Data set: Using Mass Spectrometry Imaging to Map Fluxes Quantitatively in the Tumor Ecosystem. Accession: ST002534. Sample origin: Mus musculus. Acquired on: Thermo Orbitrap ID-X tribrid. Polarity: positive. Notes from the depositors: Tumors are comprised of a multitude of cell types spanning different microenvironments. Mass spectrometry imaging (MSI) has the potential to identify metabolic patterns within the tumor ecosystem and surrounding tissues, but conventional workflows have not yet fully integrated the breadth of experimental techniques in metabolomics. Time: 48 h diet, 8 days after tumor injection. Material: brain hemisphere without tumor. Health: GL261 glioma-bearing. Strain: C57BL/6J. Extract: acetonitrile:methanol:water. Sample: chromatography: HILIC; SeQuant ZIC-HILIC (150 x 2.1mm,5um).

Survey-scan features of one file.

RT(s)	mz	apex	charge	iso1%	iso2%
44	104.037	6.4e4	-	-	-
45	806.569	1.1e7	1	52	-
45	810.601	1.0e7	1	45	12
45	788.616	6.3e6	1	54	12
45	834.601	4.6e6	1	53	11
45	786.601	4.1e6	1	53	-
45	792.554	3.5e6	1	44	13
45	427.378	3.0e6	1	25	4
45	832.585	2.2e6	1	58	-
45	764.523	1.7e6	1	53	27
45	776.559	1.5e6	1	57	15
45	748.528	1.5e6	1	43	-
45	768.554	1.5e6	1	55	13
45	444.405	1.2e6	1	31	-
45	774.543	9.3e5	1	47	-
45	750.543	6.7e5	1	51	-
45	752.559	5.9e5	1	56	-
45	790.538	5.8e5	1	44	-
45	838.631	5.7e5	1	58	-
45	724.528	5.2e5	1	33	-
45	90.066	3.7e5	-	-	-
45	782.547	3.6e5	1	47	-
45	89.618	3.6e5	-	-	-
45	740.523	3.2e5	1	50	20
45	728.560	2.7e5	1	55	-
45	87.624	2.3e5	-	-	-
45	774.601	2.1e5	1	57	-
45	804.554	1.5e5	-	-	-
45	92.733	1.4e5	-	-	-
45	89.730	1.4e5	-	-	-
45	315.253	1.4e5	-	-	-
45	718.539	1.4e5	1	37	-
45	830.570	1.4e5	-	-	-
45	190.145	1.3e5	-	-	-
45	90.178	1.3e5	-	-	-
45	860.616	1.2e5	1	50	-
45	858.600	1.2e5	-	-	-
45	184.073	7.2e4	-	-	-
47	760.585	3.7e7	1	47	11
47	782.569	1.2e7	1	48	12
47	734.570	1.0e7	1	45	11
47	758.570	2.0e6	1	47	76
47	84.509	1.6e6	-	-	-
47	84.621	7.3e5	-	-	-
47	706.539	4.7e5	1	46	11
47	746.606	4.4e5	1	54	10
47	86.952	4.4e5	-	-	-
47	81.618	4.2e5	-	-	-
47	746.570	3.1e5	1	42	18
47	814.632	2.4e5	1	59	-
47	87.063	2.0e5	-	-	-
47	854.569	1.9e5	1	81	-
47	780.554	1.8e5	1	59	-
47	81.730	1.6e5	-	-	-
47	84.732	1.3e5	-	-	-
47	718.575	1.2e5	-	-	-
47	119.085	9.6e4	-	-	-
47	89.842	9.2e4	-	-	-
47	756.555	8.9e4	-	-	-
47	732.534	8.8e4	-	-	-
47	464.358	8.5e4	-	-	-
47	744.591	8.4e4	1	73	-
47	190.396	6.1e4	-	-	-
47	84.285	5.9e4	-	-	-
49	732.554	2.7e6	1	41	-
49	782.537	2.4e5	1	55	-
49	806.536	1.9e5	-	-	-
49	760.532	1.2e5	-	-	-
49	720.554	1.2e5	1	58	-
49	84.510	1.1e5	-	-	-
49	318.191	9.4e4	-	-	-
49	267.172	8.8e4	-	-	-
49	98.984	7.4e4	-	-	-
49	766.575	7.3e4	-	-	-
49	730.538	6.0e4	-	-	-
49	403.233	6.0e4	-	-	-
50	173.478	3.5e5	-	-	-
50	289.274	2.2e5	-	-	-
50	415.201	1.3e5	1	37	-
50	570.283	1.2e5	1	38	-
50	350.326	8.3e4	-	-	-
50	354.285	6.2e4	-	-	-
50	397.200	6.0e4	-	-	-
50	306.300	5.9e4	-	-	-
52	731.606	7.3e5	1	42	9
52	729.591	6.7e5	1	44	-
52	119.086	1.6e5	-	-	-
52	432.228	1.1e5	-	-	-
52	281.138	1.1e5	-	-	-
52	291.217	9.7e4	-	-	-
52	113.058	9.3e4	-	-	-
52	295.117	8.5e4	-	-	-
52	831.573	8.1e4	-	-	-
52	226.180	6.7e4	-	-	-
52	768.590	6.6e4	-	-	-
52	333.300	6.4e4	-	-	-
54	415.212	3.1e6	1	25	3
54	432.238	1.6e6	1	24	-
54	113.060	4.3e5	-	-	-
54	247.154	3.3e5	1	13	-
